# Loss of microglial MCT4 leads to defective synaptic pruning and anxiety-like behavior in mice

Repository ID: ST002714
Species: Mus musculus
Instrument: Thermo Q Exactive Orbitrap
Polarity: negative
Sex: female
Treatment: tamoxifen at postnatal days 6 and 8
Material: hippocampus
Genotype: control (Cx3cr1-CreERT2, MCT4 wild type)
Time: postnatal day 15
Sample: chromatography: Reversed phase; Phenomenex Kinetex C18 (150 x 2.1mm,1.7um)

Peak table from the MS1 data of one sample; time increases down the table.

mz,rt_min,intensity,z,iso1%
138.018,3.81,2.4e4,-,-
200.858,3.81,1.3e4,-,-
235.819,3.81,1.3e4,-,-
194.913,3.81,1.2e4,-,-
297.243,3.82,3.3e4,-,-
299.044,3.82,2.8e4,-,-
311.856,3.82,1.7e4,-,-
314.857,3.82,1.7e4,-,-
244.982,3.82,1.2e4,-,-
99.007,3.82,9.7e3,-,-
235.871,3.82,9.6e3,-,-
236.870,3.83,9.8e4,-,-
309.855,3.83,3.4e4,-,-
310.854,3.83,3.1e4,-,-
306.856,3.83,2.9e4,-,-
146.023,3.83,2.9e4,-,-
176.894,3.83,2.6e4,-,-
308.855,3.83,2.0e4,-,-
524.277,3.83,1.6e4,-,-
194.895,3.83,1.6e4,-,-
241.869,3.83,1.5e4,-,-
177.902,3.83,1.2e4,-,-
242.872,3.83,9.3e4,-,-
134.888,3.83,8.0e4,-,-
240.076,3.83,4.5e4,-,-
353.856,3.83,4.4e4,-,-
432.828,3.83,4.0e4,1,40
430.833,3.83,2.9e4,1,44
236.816,3.83,2.6e4,-,-
199.850,3.83,2.6e4,-,-
256.236,3.83,2.5e4,-,-
225.185,3.83,1.8e4,-,-
454.832,3.83,1.6e4,-,-
400.762,3.83,1.4e4,-,-
146.027,3.83,1.3e4,-,-
93.000,3.83,1.3e4,-,-
208.934,3.83,1.3e4,-,-
180.859,3.83,9.8e3,-,-
78.965,3.83,8.8e3,-,-
219.851,3.83,8.7e3,-,-
